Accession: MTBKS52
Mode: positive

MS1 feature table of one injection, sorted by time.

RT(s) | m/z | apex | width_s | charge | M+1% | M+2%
539 | 128.952 | 5.6e1 | 27 | - | - | -
539 | 112.016 | 5.2e1 | 47 | - | - | -
539 | 182.980 | 1.8e1 | 3 | - | - | -
539 | 140.994 | 8.1e0 | 7 | - | - | -
540 | 130.005 | 2.1e1 | 6 | - | - | -
540 | 159.970 | 1.5e1 | 6 | - | - | -
540 | 114.972 | 1.3e1 | 6 | - | - | -
541 | 100.016 | 8.1e0 | 7 | - | - | -
541 | 165.984 | 6.1e0 | 5 | - | - | -
542 | 158.006 | 2.4e1 | 3 | - | - | -
542 | 293.201 | 7.0e0 | 4 | - | - | -
542 | 139.024 | 6.1e0 | 5 | - | - | -
542 | 169.972 | 1.1e1 | 5 | - | - | -
542 | 291.201 | 6.1e0 | 5 | - | - | -
543 | 139.984 | 2.3e1 | 10 | - | - | -
543 | 112.515 | 1.2e1 | 6 | - | - | -
543 | 137.988 | 8.5e0 | 4 | - | - | -
543 | 144.983 | 7.1e0 | 4 | - | - | -
543 | 790.375 | 2.7e1 | 11 | - | - | -
543 | 122.065 | 7.1e0 | 5 | - | - | -
544 | 141.960 | 5.0e1 | 14 | - | - | -
544 | 471.256 | 8.1e0 | 5 | - | - | -
545 | 121.065 | 5.6e1 | 13 | - | - | -
545 | 281.104 | 3.1e1 | 8 | - | - | -
545 | 425.132 | 2.7e1 | 5 | - | - | -
545 | 154.994 | 2.3e1 | 5 | - | - | -
545 | 156.973 | 1.4e1 | 4 | - | - | -
545 | 100.505 | 1.3e1 | 4 | - | - | -
545 | 111.986 | 2.1e1 | 4 | - | - | -
545 | 411.146 | 6.1e0 | 6 | - | - | -
546 | 466.223 | 3.9e1 | 13 | - | - | -
546 | 475.245 | 2.1e1 | 4 | - | - | -
546 | 171.989 | 1.3e1 | 5 | - | - | -
546 | 323.056 | 6.1e0 | 4 | - | - | -
546 | 158.003 | 3.4e1 | 5 | - | - | -
546 | 426.126 | 6.1e0 | 4 | - | - | -
546 | 199.991 | 6.1e0 | 3 | - | - | -
547 | 117.953 | 1.6e1 | 4 | - | - | -
547 | 321.035 | 8.1e0 | 4 | - | - | -
547 | 390.182 | 1.1e1 | 5 | - | - | -
547 | 130.005 | 9.8e0 | 3 | - | - | -
548 | 489.105 | 1.8e1 | 4 | - | - | -
548 | 127.036 | 6.1e0 | 6 | - | - | -
549 | 130.964 | 4.4e1 | 4 | - | - | -
549 | 169.979 | 1.8e1 | 6 | - | - | -
549 | 102.014 | 1.5e1 | 4 | - | - | -
549 | 111.517 | 1.2e1 | 4 | - | - | -
549 | 113.014 | 1.5e1 | 10 | - | - | -
549 | 241.882 | 1.5e1 | 4 | - | - | -
549 | 155.979 | 9.0e0 | 6 | - | - | -
549 | 143.038 | 6.1e0 | 5 | - | - | -
549 | 303.886 | 6.1e0 | 4 | - | - | -
550 | 241.886 | 1.7e1 | 8 | - | - | -
550 | 111.520 | 1.7e1 | 11 | - | - | -
550 | 405.211 | 1.1e1 | 5 | - | - | -
551 | 267.122 | 4.4e1 | 7 | - | - | -
551 | 425.132 | 2.4e1 | 4 | - | - | -
551 | 154.990 | 2.0e1 | 6 | - | - | -
552 | 186.959 | 5.0e1 | 6 | - | - | -
553 | 158.000 | 2.9e1 | 6 | - | - | -
554 | 100.011 | 6.1e0 | 3 | - | - | -
554 | 159.962 | 1.3e1 | 8 | - | - | -
554 | 440.089 | 8.1e0 | 3 | - | - | -
555 | 149.024 | 7.7e0 | 4 | - | - | -
556 | 115.964 | 1.8e1 | 9 | - | - | -
556 | 156.995 | 7.1e0 | 6 | - | - | -
556 | 102.091 | 1.0e1 | 4 | - | - | -
556 | 126.956 | 9.1e0 | 4 | - | - | -
557 | 110.517 | 8.1e0 | 5 | - | - | -
558 | 100.508 | 2.2e1 | 17 | - | - | -
558 | 112.521 | 8.1e0 | 3 | - | - | -
559 | 182.979 | 2.7e1 | 4 | - | - | -
559 | 201.002 | 6.4e0 | 5 | - | - | -
560 | 143.046 | 1.0e1 | 8 | - | - | -
561 | 141.962 | 5.4e1 | 9 | - | - | -
561 | 143.956 | 1.3e1 | 6 | - | - | -
561 | 112.516 | 1.1e1 | 5 | - | - | -
563 | 139.985 | 2.2e1 | 4 | - | - | -
563 | 159.965 | 1.3e1 | 4 | - | - | -
563 | 137.987 | 7.0e0 | 7 | - | - | -
565 | 130.005 | 2.0e1 | 12 | - | - | -
565 | 182.978 | 1.9e1 | 4 | - | - | -
565 | 142.977 | 6.1e0 | 3 | - | - | -
565 | 112.961 | 1.3e1 | 3 | - | - | -
566 | 154.988 | 2.1e1 | 6 | - | - | -
566 | 102.018 | 8.1e0 | 3 | - | - | -
566 | 110.018 | 3.2e1 | 44 | - | - | -
567 | 169.974 | 1.8e1 | 8 | - | - | -
567 | 141.959 | 4.5e1 | 5 | - | - | -
567 | 113.015 | 1.4e1 | 8 | - | - | -
568 | 112.518 | 1.1e1 | 4 | - | - | -
569 | 111.982 | 2.0e1 | 17 | - | - | -
569 | 130.009 | 1.7e1 | 9 | - | - | -
569 | 169.981 | 1.5e1 | 4 | - | - | -
569 | 171.152 | 6.1e0 | 6 | - | - | -
570 | 115.963 | 2.5e1 | 6 | - | - | -
570 | 117.965 | 6.1e0 | 4 | - | - | -
570 | 184.988 | 1.3e1 | 6 | - | - | -
571 | 186.961 | 4.1e1 | 5 | - | - | -
571 | 100.012 | 1.1e1 | 4 | - | - | -
571 | 114.974 | 7.1e0 | 5 | - | - | -
572 | 171.992 | 1.2e1 | 4 | - | - | -
572 | 236.936 | 8.1e0 | 4 | - | - | -
572 | 100.510 | 1.7e1 | 4 | - | - | -
573 | 144.981 | 8.1e0 | 4 | - | - | -
574 | 158.006 | 2.6e1 | 8 | - | - | -
574 | 139.984 | 2.2e1 | 6 | - | - | -
574 | 169.979 | 1.8e1 | 17 | - | - | -
577 | 128.949 | 4.1e1 | 7 | - | - | -
577 | 102.123 | 6.1e0 | 3 | - | - | -
577 | 112.960 | 1.8e1 | 5 | - | - | -
579 | 186.958 | 4.4e1 | 6 | - | - | -
580 | 114.971 | 1.2e1 | 10 | - | - | -
581 | 128.953 | 5.5e1 | 56 | - | - | -
581 | 130.009 | 1.5e1 | 7 | - | - | -
581 | 139.989 | 2.7e1 | 12 | - | - | -
581 | 130.003 | 1.4e1 | 4 | - | - | -
581 | 137.966 | 7.5e0 | 4 | - | - | -
583 | 241.887 | 1.5e1 | 3 | - | - | -
583 | 113.016 | 1.4e1 | 3 | - | - | -
584 | 158.001 | 2.7e1 | 9 | - | - | -
585 | 111.980 | 2.0e1 | 7 | - | - | -
585 | 130.967 | 4.6e1 | 63 | - | - | -
585 | 102.088 | 9.1e0 | 4 | - | - | -
586 | 143.041 | 8.1e0 | 6 | - | - | -
586 | 186.957 | 4.1e1 | 7 | - | - | -
586 | 117.965 | 9.0e0 | 3 | - | - | -
587 | 156.962 | 1.2e1 | 7 | - | - | -
587 | 112.515 | 1.0e1 | 5 | - | - | -
588 | 115.964 | 2.0e1 | 15 | - | - | -
588 | 275.206 | 1.4e1 | 5 | - | - | -
588 | 130.007 | 1.6e1 | 9 | - | - | -
589 | 184.978 | 1.8e1 | 5 | - | - | -
589 | 171.995 | 1.4e1 | 5 | - | - | -
589 | 241.886 | 1.5e1 | 4 | - | - | -
589 | 159.957 | 9.2e0 | 4 | - | - | -
590 | 153.976 | 6.1e0 | 4 | - | - | -
590 | 1191.106 | 7.1e0 | 8 | - | - | -
591 | 113.016 | 1.2e1 | 13 | - | - | -
592 | 183.077 | 2.0e1 | 3 | - | - | -
592 | 112.954 | 1.3e1 | 5 | - | - | -
593 | 117.963 | 1.2e1 | 4 | - | - | -
594 | 143.958 | 1.8e1 | 7 | - | - | -
594 | 137.994 | 6.6e0 | 5 | - | - | -
594 | 144.986 | 7.7e0 | 5 | - | - | -
594 | 943.691 | 7.1e0 | 9 | - | - | -
595 | 110.515 | 6.1e0 | 3 | - | - | -
596 | 183.080 | 1.9e1 | 4 | - | - | -
597 | 145.926 | 8.1e0 | 4 | - | - | -
597 | 101.069 | 6.1e0 | 9 | - | - | -
597 | 124.959 | 6.1e0 | 5 | - | - | -
597 | 185.989 | 6.1e0 | 3 | - | - | -
598 | 115.966 | 2.6e1 | 3 | - | - | -
598 | 100.011 | 9.1e0 | 13 | - | - | -
598 | 169.978 | 1.2e1 | 6 | - | - | -
600 | 460.266 | 3.1e1 | 5 | - | - | -
600 | 158.003 | 2.6e1 | 11 | - | - | -
600 | 143.961 | 1.5e1 | 9 | - | - | -
601 | 241.888 | 2.0e1 | 4 | - | - | -
602 | 141.959 | 5.0e1 | 7 | - | - | -
602 | 446.244 | 1.7e1 | 5 | - | - | -
603 | 113.964 | 5.4e1 | 20 | - | - | -
603 | 110.018 | 3.2e1 | 25 | - | - | -
603 | 100.006 | 6.1e0 | 6 | - | - | -
604 | 186.957 | 3.9e1 | 12 | - | - | -
604 | 199.990 | 7.1e0 | 4 | - | - | -
604 | 139.986 | 3.3e1 | 10 | - | - | -
605 | 145.926 | 1.0e1 | 3 | - | - | -
606 | 154.990 | 1.5e1 | 4 | - | - | -
606 | 337.235 | 1.3e1 | 5 | - | - | -
606 | 143.959 | 1.3e1 | 4 | - | - | -
606 | 113.014 | 1.2e1 | 5 | - | - | -
606 | 117.958 | 8.5e0 | 2 | - | - | -
607 | 114.970 | 1.4e1 | 4 | - | - | -
607 | 101.008 | 7.1e0 | 3 | - | - | -
607 | 153.986 | 6.1e0 | 5 | - | - | -
608 | 157.999 | 2.1e1 | 3 | - | - | -
608 | 110.516 | 7.1e0 | 7 | - | - | -
608 | 236.936 | 7.1e0 | 3 | - | - | -
609 | 159.970 | 1.4e1 | 3 | - | - | -
609 | 176.977 | 7.1e0 | 4 | - | - | -
609 | 184.981 | 1.8e1 | 4 | - | - | -
609 | 102.031 | 6.1e0 | 5 | - | - | -
611 | 143.963 | 1.5e1 | 7 | - | - | -
611 | 347.289 | 1.0e1 | 3 | - | - | -
612 | 460.262 | 2.8e1 | 4 | - | - | -
612 | 144.986 | 6.6e0 | 6 | - | - | -
612 | 415.211 | 3.6e1 | 4 | - | - | -
613 | 730.285 | 4.3e1 | 3 | - | - | -
613 | 515.315 | 1.8e1 | 8 | - | - | -
613 | 138.977 | 8.1e0 | 4 | - | - | -
613 | 706.307 | 7.1e0 | 3 | - | - | -
613 | 696.400 | 6.1e0 | 5 | - | - | -
613 | 115.966 | 2.4e1 | 13 | - | - | -
614 | 699.345 | 5.5e1 | 8 | 1 | 42 | -
614 | 367.147 | 4.7e1 | 5 | - | - | -
614 | 366.146 | 2.6e1 | 5 | - | - | -
614 | 111.984 | 1.6e1 | 5 | - | - | -
614 | 705.334 | 1.0e1 | 4 | - | - | -
614 | 269.178 | 8.1e0 | 4 | - | - | -
614 | 295.224 | 7.1e0 | 4 | - | - | -
614 | 354.264 | 3.7e1 | 5 | - | - | -
614 | 695.395 | 3.0e1 | 3 | - | - | -
614 | 140.994 | 1.4e1 | 6 | - | - | -
614 | 102.016 | 1.3e1 | 4 | - | - | -
614 | 114.966 | 9.1e0 | 5 | - | - | -
614 | 112.089 | 6.1e0 | 4 | - | - | -
615 | 360.306 | 3.9e1 | 5 | - | - | -
615 | 335.255 | 3.1e1 | 7 | - | - | -
615 | 101.067 | 7.4e0 | 4 | - | - | -
615 | 101.508 | 6.1e0 | 5 | - | - | -
615 | 261.225 | 3.8e1 | 8 | - | - | -
615 | 366.646 | 1.3e1 | 5 | - | - | -
616 | 111.519 | 2.3e1 | 11 | - | - | -
616 | 111.979 | 2.3e1 | 4 | - | - | -
616 | 112.980 | 6.1e0 | 4 | - | - | -
616 | 191.178 | 1.1e1 | 6 | - | - | -
616 | 110.519 | 7.1e0 | 6 | - | - | -
617 | 139.991 | 2.9e1 | 4 | - | - | -
617 | 113.012 | 1.3e1 | 4 | - | - | -
617 | 303.883 | 8.1e0 | 2 | - | - | -
617 | 728.289 | 6.1e0 | 3 | - | - | -
617 | 695.406 | 2.4e1 | 2 | - | - | -
618 | 135.115 | 1.1e1 | 6 | - | - | -
619 | 390.324 | 1.6e1 | 6 | - | - | -
619 | 1032.552 | 6.1e0 | 7 | - | - | -
619 | 128.948 | 3.3e1 | 4 | - | - | -
619 | 145.942 | 1.0e1 | 4 | - | - | -
619 | 114.972 | 1.0e1 | 5 | - | - | -
619 | 253.212 | 7.9e0 | 3 | - | - | -
620 | 115.967 | 2.0e1 | 17 | - | - | -
620 | 337.234 | 1.1e1 | 7 | - | - | -
620 | 101.073 | 7.1e0 | 3 | - | - | -
621 | 477.272 | 2.5e1 | 6 | - | - | -
621 | 571.231 | 1.4e1 | 3 | - | - | -
621 | 113.017 | 1.1e1 | 4 | - | - | -
621 | 139.986 | 3.2e1 | 9 | - | - | -
621 | 660.360 | 2.3e1 | 13 | - | - | -
621 | 182.984 | 1.8e1 | 7 | - | - | -
622 | 699.353 | 4.6e1 | 4 | - | - | -
622 | 731.284 | 3.5e1 | 7 | - | - | -
622 | 100.008 | 8.1e0 | 9 | - | - | -
622 | 277.225 | 7.9e0 | 5 | - | - | -
622 | 390.314 | 1.3e1 | 4 | - | - | -
622 | 144.982 | 6.7e0 | 4 | - | - | -
622 | 704.322 | 6.1e0 | 9 | - | - | -
623 | 367.147 | 4.2e1 | 9 | - | - | -
623 | 111.975 | 2.0e1 | 3 | - | - | -
623 | 143.960 | 2.2e1 | 9 | - | - | -
624 | 360.308 | 1.6e1 | 3 | - | - | -
624 | 169.972 | 1.2e1 | 6 | - | - | -
624 | 285.120 | 1.0e1 | 3 | - | - | -
624 | 452.241 | 9.1e0 | 4 | - | - | -
625 | 116.976 | 6.6e0 | 5 | - | - | -
626 | 659.354 | 4.8e1 | 5 | - | - | -
626 | 286.121 | 6.8e0 | 4 | - | - | -
626 | 677.379 | 2.0e1 | 3 | - | - | -
626 | 102.012 | 8.7e0 | 7 | - | - | -
626 | 114.968 | 6.1e0 | 4 | - | - | -
627 | 498.296 | 1.7e1 | 3 | - | - | -
627 | 112.958 | 1.4e1 | 4 | - | - | -
627 | 130.002 | 8.6e0 | 4 | - | - | -
627 | 141.958 | 5.3e1 | 4 | - | - | -
627 | 367.645 | 1.8e1 | 6 | - | - | -
628 | 169.979 | 1.1e1 | 4 | - | - | -
628 | 354.270 | 4.9e1 | 11 | - | - | -
628 | 140.998 | 1.6e1 | 5 | - | - | -
628 | 102.091 | 1.4e1 | 6 | - | - | -
628 | 715.307 | 8.1e0 | 4 | - | - | -
628 | 142.991 | 7.1e0 | 4 | - | - | -
629 | 261.222 | 3.8e1 | 4 | - | - | -
629 | 569.234 | 1.8e1 | 4 | - | - | -
629 | 144.975 | 8.1e0 | 4 | - | - | -
629 | 114.014 | 7.1e0 | 3 | - | - | -
629 | 474.236 | 7.1e0 | 4 | - | - | -
630 | 731.278 | 3.9e1 | 4 | - | - | -
630 | 184.987 | 1.9e1 | 4 | - | - | -
630 | 243.217 | 1.3e1 | 3 | - | - | -
631 | 154.992 | 2.0e1 | 5 | - | - | -
631 | 115.962 | 1.8e1 | 4 | - | - | -
631 | 335.257 | 4.6e1 | 14 | - | - | -
632 | 100.014 | 1.1e1 | 5 | - | - | -
633 | 158.004 | 3.0e1 | 5 | - | - | -
634 | 153.977 | 6.1e0 | 4 | - | - | -
635 | 112.959 | 1.2e1 | 12 | - | - | -
635 | 184.991 | 2.0e1 | 5 | - | - | -
635 | 368.148 | 1.4e1 | 2 | - | - | -
636 | 101.069 | 7.1e0 | 4 | - | - | -
636 | 366.163 | 9.1e0 | 4 | - | - | -
636 | 412.205 | 9.1e0 | 5 | - | - | -
637 | 100.010 | 8.1e0 | 6 | - | - | -
637 | 128.953 | 3.7e1 | 8 | - | - | -
637 | 139.990 | 3.3e1 | 16 | - | - | -
637 | 492.274 | 2.6e1 | 7 | - | - | -
637 | 241.886 | 1.6e1 | 7 | - | - | -
638 | 702.331 | 6.1e0 | 6 | - | - | -
638 | 468.300 | 7.7e0 | 5 | - | - | -
639 | 701.342 | 1.6e1 | 4 | - | - | -
639 | 571.237 | 6.8e0 | 6 | - | - | -
640 | 101.069 | 1.0e1 | 7 | - | - | -
641 | 156.974 | 1.1e1 | 7 | - | - | -
641 | 477.278 | 2.7e1 | 3 | - | - | -
641 | 184.984 | 2.2e1 | 10 | - | - | -
641 | 159.963 | 8.1e0 | 6 | - | - | -
642 | 699.342 | 5.4e1 | 6 | - | - | -
642 | 730.283 | 5.3e1 | 8 | 1 | 52 | 15
642 | 117.961 | 1.2e1 | 12 | - | - | -
642 | 261.221 | 2.8e1 | 3 | - | - | -
642 | 695.402 | 2.4e1 | 5 | - | - | -
642 | 497.314 | 1.4e1 | 6 | - | - | -
642 | 171.997 | 9.1e0 | 4 | - | - | -
643 | 130.011 | 1.7e1 | 9 | - | - | -
643 | 701.333 | 1.6e1 | 5 | - | - | -
643 | 143.955 | 1.6e1 | 5 | - | - | -
643 | 515.323 | 1.2e1 | 7 | - | - | -
643 | 659.356 | 1.3e1 | 6 | - | - | -
643 | 367.647 | 1.0e1 | 5 | - | - | -
643 | 286.118 | 9.1e0 | 3 | - | - | -
644 | 733.307 | 9.4e0 | 5 | - | - | -
644 | 477.271 | 3.0e1 | 4 | - | - | -
644 | 366.147 | 8.1e0 | 4 | - | - | -
645 | 141.963 | 4.9e1 | 3 | - | - | -
646 | 186.962 | 3.5e1 | 8 | - | - | -
646 | 115.967 | 2.3e1 | 4 | - | - | -
646 | 140.995 | 1.4e1 | 4 | - | - | -
646 | 144.978 | 9.1e0 | 5 | - | - | -
647 | 113.964 | 5.5e1 | 29 | - | - | -
647 | 114.968 | 1.0e1 | 5 | - | - | -
647 | 101.007 | 7.1e0 | 5 | - | - | -
648 | 112.519 | 1.3e1 | 5 | - | - | -
648 | 165.982 | 1.3e1 | 3 | - | - | -
648 | 275.195 | 6.9e0 | 7 | - | - | -
648 | 143.958 | 2.0e1 | 8 | - | - | -
649 | 139.989 | 2.7e1 | 4 | - | - | -
649 | 112.955 | 1.4e1 | 6 | - | - | -
649 | 100.011 | 9.7e0 | 5 | - | - | -
649 | 199.996 | 8.1e0 | 4 | - | - | -
650 | 243.883 | 1.0e1 | 4 | - | - | -
650 | 101.506 | 7.1e0 | 7 | - | - | -
650 | 139.019 | 6.1e0 | 4 | - | - | -
651 | 130.004 | 1.2e1 | 4 | - | - | -
651 | 101.069 | 1.1e1 | 2 | - | - | -
651 | 110.519 | 1.1e1 | 8 | - | - | -
652 | 223.989 | 7.1e0 | 4 | - | - | -
653 | 115.964 | 2.1e1 | 11 | - | - | -
653 | 141.960 | 4.8e1 | 3 | - | - | -
653 | 182.978 | 2.1e1 | 4 | - | - | -
654 | 169.978 | 1.5e1 | 4 | - | - | -
654 | 101.072 | 1.2e1 | 4 | - | - | -
655 | 128.950 | 3.5e1 | 17 | - | - | -
655 | 139.985 | 3.0e1 | 5 | - | - | -
655 | 143.038 | 6.1e0 | 6 | - | - | -
655 | 124.954 | 6.1e0 | 3 | - | - | -
656 | 113.015 | 1.8e1 | 8 | - | - | -
657 | 165.987 | 1.6e1 | 4 | - | - | -
658 | 154.996 | 1.8e1 | 5 | - | - | -
658 | 313.909 | 6.1e0 | 5 | - | - | -
658 | 117.960 | 1.0e1 | 6 | - | - | -
658 | 1016.525 | 6.1e0 | 7 | - | - | -
659 | 115.966 | 2.1e1 | 4 | - | - | -
659 | 186.960 | 3.3e1 | 11 | - | - | -
659 | 100.010 | 9.1e0 | 4 | - | - | -
659 | 110.521 | 8.8e0 | 4 | - | - | -
660 | 112.518 | 1.4e1 | 8 | - | - | -
660 | 112.958 | 1.0e1 | 8 | - | - | -
660 | 130.008 | 1.4e1 | 6 | - | - | -
661 | 128.952 | 3.5e1 | 21 | - | - | -
661 | 278.217 | 2.3e1 | 4 | - | - | -
661 | 494.320 | 7.1e0 | 4 | - | - | -
662 | 113.968 | 3.9e1 | 4 | - | - | -
662 | 259.199 | 7.6e0 | 4 | - | - | -
662 | 111.984 | 1.3e1 | 4 | - | - | -
662 | 208.939 | 1.0e1 | 5 | - | - | -
663 | 100.511 | 2.3e1 | 4 | - | - | -
663 | 117.964 | 1.0e1 | 5 | - | - | -
664 | 506.249 | 1.2e1 | 6 | - | - | -
664 | 101.010 | 6.1e0 | 5 | - | - | -
664 | 101.069 | 1.3e1 | 10 | - | - | -
665 | 561.164 | 1.6e1 | 6 | - | - | -
666 | 115.966 | 2.3e1 | 7 | - | - | -
667 | 480.293 | 1.7e1 | 5 | - | - | -
667 | 506.263 | 1.3e1 | 3 | - | - | -
667 | 112.516 | 1.1e1 | 5 | - | - | -
667 | 101.073 | 8.1e0 | 4 | - | - | -
668 | 141.959 | 5.1e1 | 3 | - | - | -
668 | 130.969 | 2.8e1 | 5 | - | - | -
668 | 184.991 | 2.2e1 | 5 | - | - | -
668 | 471.144 | 7.1e0 | 6 | - | - | -
670 | 337.273 | 2.8e1 | 5 | - | - | -
670 | 141.964 | 4.6e1 | 5 | - | - | -
670 | 1018.762 | 6.1e0 | 3 | - | - | -
671 | 619.254 | 1.2e1 | 6 | - | - | -
671 | 1015.287 | 8.1e0 | 3 | - | - | -
672 | 110.018 | 3.7e1 | 81 | - | - | -
672 | 334.250 | 3.9e1 | 8 | - | - | -
672 | 130.966 | 2.3e1 | 13 | - | - | -
672 | 112.518 | 1.2e1 | 6 | - | - | -
672 | 110.516 | 6.1e0 | 4 | - | - | -
673 | 137.977 | 7.1e0 | 6 | - | - | -
673 | 633.195 | 2.2e1 | 8 | - | - | -
